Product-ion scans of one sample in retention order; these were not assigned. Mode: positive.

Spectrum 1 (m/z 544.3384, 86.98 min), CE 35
184.016 = 109 / 185.020 = 43 / 186.065 = 31 / 361.347 = 42 / 441.169 = 37 / 526.483 = 47 / 527.481 = 754 / 528.398 = 999

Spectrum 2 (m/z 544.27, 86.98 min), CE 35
184.031 = 167 / 484.237 = 34 / 526.398 = 999

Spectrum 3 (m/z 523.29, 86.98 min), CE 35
184.038 = 69 / 263.166 = 38 / 337.255 = 122 / 338.362 = 73 / 417.091 = 48 / 504.252 = 999 / 505.285 = 423

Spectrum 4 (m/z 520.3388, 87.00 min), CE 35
184.061 = 705 / 185.092 = 71 / 502.412 = 999 / 503.423 = 463

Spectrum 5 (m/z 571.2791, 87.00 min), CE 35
449.373 = 32 / 486.226 = 999

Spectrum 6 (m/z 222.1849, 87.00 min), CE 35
68.911 = 58 / 72.056 = 78 / 78.907 = 57 / 80.948 = 44 / 90.956 = 51 / 93.021 = 39 / 94.968 = 241 / 105.004 = 53 / 106.891 = 55 / 109.040 = 62 / 124.026 = 51 / 133.104 = 212 / 151.045 = 999 / 151.986 = 54 / 168.113 = 123 / 180.017 = 40 / 194.100 = 52 / 204.197 = 51

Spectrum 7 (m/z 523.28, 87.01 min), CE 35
183.989 = 52 / 337.336 = 137 / 338.362 = 81 / 417.030 = 34 / 504.293 = 999 / 505.239 = 357

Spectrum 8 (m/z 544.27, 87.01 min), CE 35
184.054 = 152 / 526.479 = 999

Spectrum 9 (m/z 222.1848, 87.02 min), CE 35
72.014 = 51 / 80.952 = 77 / 82.950 = 55 / 90.979 = 67 / 92.963 = 93 / 94.883 = 294 / 97.981 = 201 / 104.995 = 41 / 107.108 = 38 / 108.963 = 112 / 123.132 = 37 / 124.027 = 89 / 133.082 = 145 / 138.135 = 37 / 151.059 = 999 / 152.065 = 77 / 168.114 = 143 / 204.194 = 68

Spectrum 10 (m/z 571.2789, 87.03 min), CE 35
387.312 = 35 / 449.409 = 47 / 486.208 = 999 / 487.247 = 468

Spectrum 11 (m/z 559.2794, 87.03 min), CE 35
166.113 = 332 / 237.235 = 51 / 286.304 = 175 / 312.269 = 120 / 352.343 = 185 / 401.086 = 52 / 403.234 = 60 / 446.213 = 254 / 460.352 = 540 / 470.301 = 79 / 473.509 = 168 / 474.268 = 999 / 486.160 = 579 / 487.226 = 103 / 488.260 = 187 / 499.266 = 124 / 500.348 = 47 / 541.448 = 58

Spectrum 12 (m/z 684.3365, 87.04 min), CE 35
571.323 = 999

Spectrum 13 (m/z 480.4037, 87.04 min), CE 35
157.021 = 487 / 178.007 = 436 / 180.224 = 442 / 189.175 = 384 / 193.158 = 517 / 209.993 = 643 / 224.093 = 573 / 228.078 = 445 / 237.243 = 515 / 254.085 = 463 / 291.710 = 415 / 298.190 = 429 / 303.371 = 377 / 310.201 = 533 / 319.766 = 400 / 422.041 = 725 / 446.502 = 506 / 464.317 = 999

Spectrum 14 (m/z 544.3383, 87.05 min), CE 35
183.965 = 169 / 526.435 = 999 / 527.393 = 518

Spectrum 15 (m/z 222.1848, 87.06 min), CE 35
78.884 = 66 / 80.984 = 104 / 82.917 = 57 / 93.060 = 113 / 94.942 = 336 / 97.948 = 320 / 104.934 = 94 / 106.912 = 71 / 108.976 = 83 / 122.833 = 57 / 123.944 = 102 / 133.030 = 238 / 150.989 = 999 / 151.929 = 89 / 153.058 = 72 / 166.170 = 63 / 168.154 = 146 / 194.132 = 80

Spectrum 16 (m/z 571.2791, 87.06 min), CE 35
449.271 = 38 / 486.227 = 999 / 487.249 = 377

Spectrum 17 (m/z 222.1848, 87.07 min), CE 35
68.914 = 62 / 73.883 = 37 / 78.967 = 33 / 80.973 = 133 / 82.900 = 102 / 92.908 = 54 / 95.000 = 319 / 104.994 = 87 / 107.056 = 90 / 109.006 = 281 / 123.117 = 201 / 126.078 = 37 / 133.081 = 200 / 140.045 = 59 / 151.129 = 999 / 154.134 = 81 / 156.137 = 150 / 168.062 = 931

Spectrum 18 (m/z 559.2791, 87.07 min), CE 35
166.113 = 265 / 286.175 = 318 / 312.107 = 97 / 352.079 = 71 / 375.190 = 61 / 403.201 = 43 / 446.292 = 252 / 460.415 = 381 / 470.295 = 50 / 473.162 = 378 / 474.225 = 999 / 486.138 = 771 / 487.352 = 53 / 488.396 = 259 / 499.282 = 127 / 500.303 = 42 / 540.487 = 56 / 541.419 = 56

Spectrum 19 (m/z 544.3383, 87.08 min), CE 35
183.957 = 159 / 526.386 = 999 / 527.483 = 403

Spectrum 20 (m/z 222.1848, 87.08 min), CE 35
80.974 = 165 / 82.997 = 100 / 91.062 = 50 / 93.039 = 62 / 94.937 = 370 / 97.038 = 47 / 104.951 = 82 / 106.970 = 100 / 108.948 = 207 / 123.087 = 216 / 133.015 = 191 / 140.065 = 46 / 151.010 = 999 / 154.063 = 108 / 156.115 = 44 / 168.052 = 750 / 182.969 = 98

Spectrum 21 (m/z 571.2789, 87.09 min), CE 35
286.324 = 36 / 449.301 = 45 / 486.217 = 999 / 487.260 = 419

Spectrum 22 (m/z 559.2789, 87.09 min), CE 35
166.095 = 537 / 286.248 = 186 / 352.170 = 223 / 375.178 = 86 / 401.206 = 62 / 445.704 = 81 / 446.449 = 314 / 460.259 = 813 / 470.329 = 111 / 472.477 = 69 / 473.479 = 400 / 474.306 = 999 / 486.207 = 789 / 487.313 = 109 / 488.254 = 514 / 499.171 = 177 / 522.755 = 91 / 541.381 = 115

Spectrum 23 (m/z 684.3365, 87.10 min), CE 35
571.250 = 999

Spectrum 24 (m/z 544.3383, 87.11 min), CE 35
184.019 = 143 / 526.427 = 999 / 527.545 = 303

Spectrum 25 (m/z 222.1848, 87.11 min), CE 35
68.958 = 78 / 73.956 = 39 / 81.095 = 102 / 82.948 = 98 / 92.998 = 74 / 94.972 = 290 / 97.965 = 52 / 104.876 = 72 / 106.992 = 38 / 108.995 = 294 / 123.040 = 219 / 128.075 = 35 / 133.106 = 276 / 151.024 = 999 / 154.156 = 140 / 168.071 = 933 / 170.211 = 47 / 181.972 = 101

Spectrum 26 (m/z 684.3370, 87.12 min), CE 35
571.370 = 999

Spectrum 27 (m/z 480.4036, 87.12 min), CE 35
157.117 = 348 / 162.129 = 338 / 175.079 = 430 / 177.208 = 682 / 188.964 = 652 / 208.169 = 335 / 217.252 = 286 / 225.043 = 414 / 256.298 = 881 / 264.295 = 298 / 284.208 = 504 / 285.314 = 294 / 296.077 = 312 / 302.278 = 999 / 303.298 = 388 / 321.248 = 404 / 341.211 = 319 / 464.315 = 364

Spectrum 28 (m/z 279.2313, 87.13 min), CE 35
94.957 = 106 / 123.056 = 109 / 137.065 = 206 / 151.035 = 132 / 161.127 = 76 / 165.006 = 137 / 173.035 = 92 / 177.108 = 87 / 179.066 = 146 / 191.112 = 88 / 195.094 = 127 / 204.956 = 108 / 209.101 = 225 / 219.253 = 79 / 221.186 = 86 / 223.132 = 283 / 243.183 = 569 / 261.172 = 999

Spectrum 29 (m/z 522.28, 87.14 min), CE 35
184.050 = 121 / 184.991 = 38 / 263.274 = 67 / 337.253 = 215 / 417.187 = 85 / 503.551 = 309 / 504.276 = 999

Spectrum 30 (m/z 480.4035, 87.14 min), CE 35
175.950 = 349 / 193.170 = 441 / 194.129 = 524 / 203.127 = 570 / 206.262 = 427 / 207.057 = 360 / 219.195 = 384 / 268.937 = 365 / 283.300 = 465 / 284.226 = 368 / 297.371 = 530 / 303.343 = 894 / 319.392 = 632 / 321.363 = 854 / 338.187 = 718 / 446.986 = 443 / 464.229 = 999 / 465.380 = 658

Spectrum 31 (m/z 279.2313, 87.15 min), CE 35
95.069 = 79 / 122.989 = 123 / 136.996 = 187 / 151.031 = 149 / 163.027 = 124 / 164.976 = 137 / 167.011 = 77 / 173.096 = 94 / 179.126 = 133 / 181.068 = 158 / 187.111 = 144 / 191.106 = 106 / 195.077 = 292 / 205.235 = 87 / 209.170 = 276 / 223.163 = 329 / 243.163 = 753 / 261.232 = 999

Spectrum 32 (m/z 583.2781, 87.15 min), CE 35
201.144 = 61 / 227.131 = 70 / 272.139 = 192 / 286.253 = 74 / 289.268 = 186 / 298.281 = 61 / 312.191 = 154 / 399.185 = 63 / 402.405 = 37 / 427.186 = 196 / 461.450 = 41 / 470.363 = 106 / 484.392 = 70 / 498.276 = 944 / 512.234 = 999 / 523.155 = 96 / 565.390 = 98 / 566.358 = 52

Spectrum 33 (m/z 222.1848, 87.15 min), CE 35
72.010 = 87 / 81.053 = 75 / 90.994 = 62 / 93.059 = 69 / 94.999 = 348 / 98.003 = 230 / 108.995 = 124 / 122.985 = 81 / 123.960 = 128 / 133.003 = 253 / 134.112 = 56 / 150.991 = 999 / 152.068 = 383 / 168.103 = 112 / 169.194 = 58 / 194.226 = 66 / 204.155 = 65 / 205.246 = 53

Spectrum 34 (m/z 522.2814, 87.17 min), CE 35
184.120 = 93 / 185.175 = 30 / 263.302 = 88 / 337.402 = 230 / 417.224 = 71 / 503.693 = 321 / 504.319 = 999

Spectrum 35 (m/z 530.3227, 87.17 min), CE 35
389.337 = 999 / 512.336 = 54

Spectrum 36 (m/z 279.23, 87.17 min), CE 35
94.923 = 94 / 109.069 = 96 / 122.966 = 183 / 137.057 = 215 / 151.162 = 176 / 165.013 = 142 / 173.009 = 129 / 177.154 = 139 / 179.154 = 146 / 181.121 = 144 / 191.055 = 107 / 195.025 = 222 / 205.063 = 119 / 209.123 = 325 / 223.073 = 268 / 237.204 = 107 / 243.270 = 705 / 261.302 = 999

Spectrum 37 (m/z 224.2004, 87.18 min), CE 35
80.877 = 119 / 82.081 = 75 / 82.992 = 80 / 83.873 = 123 / 94.933 = 254 / 95.983 = 214 / 106.016 = 93 / 109.089 = 189 / 110.054 = 120 / 123.039 = 192 / 124.022 = 201 / 132.918 = 278 / 134.101 = 274 / 151.011 = 652 / 152.061 = 999 / 155.141 = 86 / 168.196 = 382 / 169.166 = 770

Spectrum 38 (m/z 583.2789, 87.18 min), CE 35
201.166 = 54 / 272.172 = 196 / 286.302 = 183 / 289.252 = 122 / 297.272 = 57 / 298.276 = 174 / 312.207 = 95 / 338.191 = 43 / 343.292 = 44 / 427.282 = 107 / 470.258 = 116 / 480.335 = 59 / 484.411 = 112 / 498.276 = 999 / 512.317 = 945 / 523.385 = 61 / 565.514 = 105 / 566.492 = 40

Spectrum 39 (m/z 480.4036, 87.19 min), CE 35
175.116 = 214 / 181.011 = 142 / 189.144 = 212 / 195.000 = 150 / 203.197 = 253 / 205.006 = 158 / 227.099 = 179 / 241.214 = 317 / 253.082 = 154 / 255.169 = 259 / 259.077 = 235 / 269.167 = 320 / 283.250 = 319 / 295.249 = 267 / 297.080 = 150 / 319.350 = 999 / 337.222 = 146 / 339.322 = 313

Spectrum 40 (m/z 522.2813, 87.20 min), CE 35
184.070 = 94 / 185.041 = 34 / 263.207 = 73 / 337.382 = 222 / 417.310 = 58 / 503.574 = 320 / 504.274 = 999

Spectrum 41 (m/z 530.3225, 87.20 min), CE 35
389.366 = 999 / 512.377 = 46

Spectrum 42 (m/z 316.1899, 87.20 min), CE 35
135.038 = 242 / 187.085 = 54 / 194.176 = 204 / 201.172 = 77 / 213.115 = 540 / 231.046 = 999 / 286.277 = 55

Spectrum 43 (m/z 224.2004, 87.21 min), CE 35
81.030 = 100 / 81.967 = 76 / 82.943 = 69 / 84.063 = 102 / 93.088 = 71 / 95.008 = 228 / 95.890 = 161 / 105.933 = 121 / 108.942 = 129 / 110.067 = 74 / 124.017 = 238 / 134.030 = 206 / 151.056 = 378 / 152.070 = 999 / 154.042 = 86 / 155.064 = 144 / 168.109 = 288 / 169.153 = 784

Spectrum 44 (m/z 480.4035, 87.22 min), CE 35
156.961 = 195 / 164.926 = 445 / 175.076 = 210 / 179.183 = 299 / 189.073 = 223 / 193.089 = 220 / 205.188 = 231 / 217.188 = 230 / 219.180 = 449 / 223.155 = 335 / 231.161 = 344 / 249.047 = 230 / 255.193 = 638 / 297.114 = 857 / 311.327 = 201 / 319.356 = 890 / 339.388 = 999 / 351.381 = 237

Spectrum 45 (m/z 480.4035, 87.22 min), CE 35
151.076 = 297 / 175.073 = 477 / 189.154 = 664 / 205.174 = 311 / 207.123 = 317 / 217.214 = 582 / 221.058 = 298 / 223.147 = 262 / 235.216 = 384 / 249.299 = 336 / 255.104 = 527 / 269.082 = 619 / 281.046 = 442 / 283.050 = 582 / 297.361 = 306 / 309.224 = 508 / 319.327 = 999 / 325.329 = 313

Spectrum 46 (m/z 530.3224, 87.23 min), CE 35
389.309 = 999 / 512.289 = 35

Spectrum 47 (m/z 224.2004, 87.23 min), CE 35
68.960 = 125 / 69.994 = 73 / 81.048 = 138 / 82.029 = 83 / 83.989 = 88 / 94.982 = 212 / 95.927 = 186 / 105.918 = 92 / 108.941 = 115 / 109.885 = 311 / 124.082 = 134 / 133.082 = 116 / 134.100 = 299 / 151.006 = 451 / 152.070 = 999 / 167.975 = 505 / 169.161 = 657 / 197.123 = 97

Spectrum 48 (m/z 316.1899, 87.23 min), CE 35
135.010 = 219 / 186.971 = 95 / 189.137 = 36 / 194.085 = 253 / 201.086 = 110 / 213.135 = 555 / 231.151 = 999 / 286.301 = 45 / 298.254 = 30

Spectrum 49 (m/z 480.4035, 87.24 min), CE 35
147.135 = 399 / 149.086 = 223 / 161.031 = 521 / 165.088 = 341 / 189.086 = 306 / 195.087 = 252 / 203.085 = 298 / 221.057 = 304 / 249.006 = 223 / 255.252 = 592 / 269.132 = 705 / 281.123 = 229 / 291.770 = 274 / 295.183 = 282 / 301.312 = 999 / 309.329 = 261 / 319.260 = 524 / 325.277 = 314

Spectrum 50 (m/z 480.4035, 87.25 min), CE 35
152.835 = 128 / 156.843 = 159 / 174.986 = 376 / 177.224 = 133 / 189.152 = 147 / 203.219 = 412 / 207.033 = 125 / 217.156 = 302 / 231.138 = 158 / 249.197 = 169 / 255.170 = 215 / 267.224 = 174 / 301.377 = 999 / 302.363 = 180 / 309.336 = 124 / 319.272 = 277 / 323.174 = 152 / 336.814 = 140

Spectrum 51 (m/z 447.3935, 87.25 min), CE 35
224.206 = 999 / 389.280 = 38 / 415.353 = 30 / 429.222 = 57

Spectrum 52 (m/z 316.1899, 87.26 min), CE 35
135.009 = 172 / 187.075 = 50 / 194.070 = 206 / 201.092 = 60 / 213.063 = 481 / 231.091 = 999

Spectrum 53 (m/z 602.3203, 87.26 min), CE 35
517.293 = 39 / 571.362 = 999 / 583.648 = 41 / 584.470 = 114

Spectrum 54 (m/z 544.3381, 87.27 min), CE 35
184.026 = 135 / 526.374 = 999

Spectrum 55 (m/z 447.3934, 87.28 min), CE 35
224.161 = 999

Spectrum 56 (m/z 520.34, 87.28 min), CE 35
184.016 = 659 / 502.425 = 999

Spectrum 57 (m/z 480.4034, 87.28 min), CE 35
174.939 = 422 / 176.040 = 422 / 178.959 = 468 / 189.097 = 220 / 193.120 = 301 / 221.214 = 263 / 227.024 = 196 / 232.222 = 288 / 255.230 = 569 / 269.146 = 404 / 282.945 = 201 / 301.339 = 999 / 302.356 = 218 / 307.778 = 243 / 309.048 = 279 / 319.224 = 766 / 322.990 = 295 / 337.346 = 199

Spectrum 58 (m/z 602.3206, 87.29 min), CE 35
329.228 = 43 / 364.372 = 30 / 452.234 = 37 / 516.164 = 89 / 517.277 = 39 / 546.354 = 38 / 571.386 = 999 / 583.887 = 105

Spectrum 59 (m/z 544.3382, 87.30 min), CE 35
183.967 = 142 / 526.403 = 999

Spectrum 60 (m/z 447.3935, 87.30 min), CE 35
224.229 = 999

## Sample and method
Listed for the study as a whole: food metagenome, blank sample
MS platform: LTQ-FT (Thermo Fisher Scientific)
Run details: organism: food metagenome; food: Pork sausage Vienna
Data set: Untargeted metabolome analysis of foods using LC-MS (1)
